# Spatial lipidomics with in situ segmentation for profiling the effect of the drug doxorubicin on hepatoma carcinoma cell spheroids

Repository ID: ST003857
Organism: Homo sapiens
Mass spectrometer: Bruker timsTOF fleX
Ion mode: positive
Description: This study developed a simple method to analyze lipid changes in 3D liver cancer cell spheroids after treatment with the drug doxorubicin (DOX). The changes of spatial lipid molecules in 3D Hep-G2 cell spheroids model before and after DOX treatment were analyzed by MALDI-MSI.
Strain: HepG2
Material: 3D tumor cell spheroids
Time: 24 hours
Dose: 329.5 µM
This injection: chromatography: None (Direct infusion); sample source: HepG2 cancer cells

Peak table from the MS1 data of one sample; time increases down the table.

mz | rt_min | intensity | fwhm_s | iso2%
457.013 | 5.86 | 4.6e3 | 0 | -
786.591 | 5.87 | 1.1e4 | 1 | -
808.573 | 5.87 | 5.3e3 | 1 | -
433.233 | 5.87 | 4.6e3 | 0 | -
395.111 | 5.89 | 7.2e3 | 1 | 4
261.084 | 5.89 | 4.9e3 | 1 | 7
273.035 | 5.90 | 1.4e4 | 1 | -
361.967 | 5.90 | 4.7e3 | 1 | -
247.085 | 5.90 | 5.0e3 | 1 | -
760.575 | 5.90 | 1.5e4 | 1 | 12
361.967 | 5.90 | 1.4e4 | 1 | 9
732.545 | 5.90 | 1.3e4 | 1 | 19
786.591 | 5.90 | 9.2e3 | 1 | 25
758.560 | 5.90 | 7.7e3 | 1 | -
433.233 | 5.90 | 5.5e3 | 1 | -
344.965 | 5.90 | 5.0e3 | 1 | -
357.973 | 5.90 | 5.0e3 | 1 | 27
395.111 | 5.92 | 6.5e3 | 1 | -
527.151 | 5.92 | 6.1e3 | 1 | 5
758.560 | 5.93 | 4.6e3 | 1 | -
184.070 | 5.93 | 1.7e4 | 1 | 1
395.111 | 5.93 | 4.9e3 | 1 | -
273.035 | 5.96 | 1.8e4 | 0 | 2
786.591 | 5.96 | 9.7e3 | 2 | -
761.579 | 5.96 | 5.3e3 | 2 | -
361.967 | 5.96 | 4.7e3 | 0 | -
732.544 | 5.97 | 1.3e4 | 2 | -
758.560 | 5.97 | 9.7e3 | 2 | -
754.526 | 5.97 | 6.1e3 | 2 | -
808.573 | 5.97 | 5.7e3 | 2 | -
780.542 | 5.97 | 4.7e3 | 2 | -
184.070 | 5.98 | 2.6e4 | 1 | -
760.575 | 5.98 | 1.2e4 | 1 | -
395.111 | 6.00 | 2.1e4 | 0 | 2
185.039 | 6.00 | 6.7e3 | 0 | -
363.085 | 6.00 | 6.6e3 | 0 | -
527.151 | 6.00 | 6.0e3 | 0 | -
283.066 | 6.00 | 5.3e3 | 0 | -
501.114 | 6.00 | 5.1e3 | 0 | -
347.090 | 6.00 | 5.0e3 | 0 | -
760.575 | 6.00 | 1.1e4 | 1 | 11
732.544 | 6.00 | 9.0e3 | 1 | -
786.591 | 6.00 | 8.5e3 | 1 | 18
758.560 | 6.00 | 7.3e3 | 1 | -
273.036 | 6.01 | 1.1e4 | 1 | -
782.557 | 6.02 | 6.9e3 | 1 | -
395.111 | 6.03 | 1.0e4 | 1 | 3
283.066 | 6.03 | 4.8e3 | 1 | 6
261.084 | 6.03 | 5.5e3 | 1 | 7
527.151 | 6.03 | 4.5e3 | 1 | -
361.967 | 6.04 | 1.1e4 | 0 | 7
760.575 | 6.05 | 1.3e4 | 1 | 13
732.544 | 6.05 | 1.0e4 | 1 | 21
786.591 | 6.05 | 7.4e3 | 1 | 25
758.560 | 6.05 | 6.0e3 | 1 | -
433.233 | 6.05 | 5.0e3 | 1 | -
344.965 | 6.05 | 4.7e3 | 0 | -
527.151 | 6.06 | 6.3e3 | 1 | 4
273.035 | 6.07 | 2.5e4 | 0 | -
786.590 | 6.07 | 7.0e3 | 1 | -
733.548 | 6.07 | 4.3e3 | 1 | -
395.111 | 6.07 | 5.9e3 | 1 | -
184.070 | 6.09 | 2.3e4 | 1 | -
760.575 | 6.09 | 1.8e4 | 1 | 12
732.544 | 6.09 | 1.3e4 | 2 | -
782.558 | 6.09 | 9.3e3 | 1 | -
734.558 | 6.09 | 5.4e3 | 1 | 10
786.591 | 6.10 | 1.2e4 | 2 | -
758.560 | 6.10 | 9.5e3 | 2 | -
808.572 | 6.10 | 7.6e3 | 1 | -
754.526 | 6.11 | 6.5e3 | 1 | -
780.542 | 6.11 | 6.4e3 | 1 | -
273.036 | 6.12 | 1.2e4 | 1 | -
381.075 | 6.14 | 5.2e3 | 0 | -
273.035 | 6.15 | 1.2e4 | 1 | 3
395.111 | 6.17 | 8.5e3 | 1 | 4
283.066 | 6.17 | 4.9e3 | 1 | 5
527.151 | 6.17 | 4.5e3 | 1 | 4
261.084 | 6.17 | 5.1e3 | 1 | 8
760.575 | 6.18 | 1.0e4 | 1 | 13
361.967 | 6.18 | 7.4e3 | 1 | 8
433.233 | 6.18 | 4.7e3 | 1 | -
184.070 | 6.19 | 2.3e4 | 1 | 2
786.591 | 6.19 | 5.9e3 | 1 | -
527.151 | 6.20 | 6.4e3 | 1 | 7
395.111 | 6.21 | 8.1e3 | 1 | 6
184.070 | 6.21 | 2.2e4 | 0 | -
732.544 | 6.21 | 9.3e3 | 1 | -
361.967 | 6.21 | 6.8e3 | 0 | -
758.559 | 6.21 | 6.2e3 | 1 | -
247.085 | 6.21 | 4.5e3 | 0 | -
273.036 | 6.23 | 1.4e4 | 0 | -
395.111 | 6.23 | 6.1e3 | 1 | -
760.575 | 6.24 | 1.7e4 | 1 | -
786.591 | 6.24 | 1.4e4 | 1 | 24
758.560 | 6.24 | 1.2e4 | 1 | -
732.544 | 6.25 | 1.4e4 | 1 | -
780.542 | 6.25 | 5.6e3 | 1 | -
759.563 | 6.25 | 4.7e3 | 1 | -
782.557 | 6.25 | 9.8e3 | 2 | -
808.573 | 6.25 | 6.6e3 | 1 | -
754.526 | 6.26 | 7.1e3 | 1 | -
273.035 | 6.26 | 1.3e4 | 0 | -
395.111 | 6.27 | 4.7e3 | 2 | -
457.014 | 6.28 | 6.4e3 | 0 | -
273.035 | 6.29 | 1.5e4 | 1 | -
787.594 | 6.30 | 4.6e3 | 1 | -
367.105 | 6.31 | 7.2e3 | 1 | -
395.111 | 6.32 | 8.2e3 | 1 | -
283.066 | 6.32 | 5.6e3 | 1 | 4
261.084 | 6.32 | 4.6e3 | 1 | -
184.070 | 6.32 | 2.0e4 | 1 | 2
361.967 | 6.33 | 7.9e3 | 1 | 6
433.233 | 6.33 | 5.1e3 | 1 | 10
527.152 | 6.34 | 6.9e3 | 1 | 5
395.111 | 6.35 | 8.7e3 | 1 | 3
184.070 | 6.36 | 2.0e4 | 1 | -
760.575 | 6.36 | 1.2e4 | 1 | 12
732.544 | 6.36 | 9.9e3 | 1 | 22
786.591 | 6.36 | 7.7e3 | 1 | 21
758.560 | 6.36 | 6.8e3 | 1 | -
395.111 | 6.37 | 7.8e3 | 1 | -
782.557 | 6.38 | 5.3e3 | 1 | -
808.572 | 6.38 | 4.7e3 | 1 | -
395.111 | 6.39 | 5.5e3 | 0 | -
760.574 | 6.41 | 2.4e4 | 0 | 13
732.544 | 6.41 | 2.1e4 | 0 | 18
786.590 | 6.41 | 1.8e4 | 0 | 27
758.559 | 6.41 | 1.7e4 | 0 | -
273.035 | 6.41 | 1.4e4 | 0 | -
782.557 | 6.41 | 1.2e4 | 1 | -
808.572 | 6.41 | 8.7e3 | 0 | -
754.526 | 6.41 | 7.9e3 | 1 | -
780.541 | 6.41 | 6.9e3 | 0 | -
784.572 | 6.41 | 5.2e3 | 0 | -
395.111 | 6.41 | 4.6e3 | 1 | -
457.013 | 6.42 | 4.5e3 | 0 | -
273.035 | 6.44 | 1.2e4 | 0 | -
283.066 | 6.45 | 6.2e3 | 1 | -
527.151 | 6.45 | 5.1e3 | 1 | 7
203.049 | 6.46 | 4.3e3 | 1 | -
395.111 | 6.46 | 9.8e3 | 1 | -
261.084 | 6.46 | 4.9e3 | 1 | 6
184.070 | 6.47 | 2.4e4 | 1 | 1
760.575 | 6.47 | 9.3e3 | 1 | 12
732.545 | 6.47 | 7.1e3 | 1 | -
786.590 | 6.47 | 5.4e3 | 1 | 28
758.560 | 6.47 | 4.4e3 | 1 | -
361.967 | 6.47 | 6.3e3 | 1 | 6
527.152 | 6.49 | 5.0e3 | 1 | -
395.111 | 6.49 | 5.2e3 | 1 | 4
395.111 | 6.52 | 5.7e3 | 1 | -
786.591 | 6.52 | 9.7e3 | 1 | -
758.560 | 6.52 | 7.3e3 | 1 | -
808.572 | 6.52 | 5.5e3 | 1 | -
395.111 | 6.53 | 4.4e3 | 0 | -
457.014 | 6.53 | 4.3e3 | 0 | -
273.035 | 6.55 | 8.1e3 | 0 | -
761.579 | 6.55 | 8.1e3 | 1 | -
273.036 | 6.56 | 1.1e4 | 1 | -
760.575 | 6.56 | 1.6e4 | 2 | -
732.544 | 6.56 | 1.5e4 | 1 | -
758.559 | 6.56 | 1.1e4 | 2 | -
786.590 | 6.56 | 1.2e4 | 2 | 26
782.557 | 6.56 | 1.0e4 | 1 | 29
808.572 | 6.56 | 7.5e3 | 2 | -
754.526 | 6.56 | 7.3e3 | 1 | 27
780.541 | 6.56 | 6.5e3 | 1 | -
273.035 | 6.58 | 1.0e4 | 1 | -
395.111 | 6.60 | 9.2e3 | 1 | -
283.066 | 6.60 | 5.4e3 | 1 | -
367.105 | 6.60 | 6.6e3 | 1 | -
527.151 | 6.60 | 4.4e3 | 1 | -
261.084 | 6.60 | 5.3e3 | 1 | 6
273.035 | 6.61 | 2.5e4 | 1 | -
184.070 | 6.61 | 2.1e4 | 2 | 2
760.575 | 6.61 | 9.1e3 | 2 | 13
361.967 | 6.61 | 6.6e3 | 1 | -
366.104 | 6.63 | 2.3e4 | 2 | -
395.111 | 6.63 | 5.5e3 | 1 | -
527.151 | 6.63 | 5.2e3 | 1 | 5
732.544 | 6.64 | 8.8e3 | 2 | 22
786.591 | 6.64 | 6.5e3 | 0 | -
758.560 | 6.64 | 6.0e3 | 1 | -
273.035 | 6.65 | 1.6e4 | 0 | -
366.104 | 6.65 | 1.3e4 | 1 | -
786.590 | 6.67 | 1.0e4 | 1 | 25
758.560 | 6.67 | 9.1e3 | 1 | -
733.548 | 6.67 | 5.5e3 | 1 | -
732.544 | 6.69 | 1.3e4 | 0 | -
782.557 | 6.69 | 1.1e4 | 0 | -
758.559 | 6.69 | 8.8e3 | 0 | -
273.035 | 6.69 | 8.7e3 | 1 | -
395.111 | 6.69 | 6.1e3 | 1 | -
760.575 | 6.69 | 2.3e4 | 1 | 12
732.544 | 6.69 | 1.8e4 | 1 | 20
786.591 | 6.69 | 1.4e4 | 1 | -
273.035 | 6.69 | 1.4e4 | 1 | -
758.560 | 6.69 | 1.3e4 | 1 | -
788.604 | 6.69 | 4.8e3 | 0 | 10
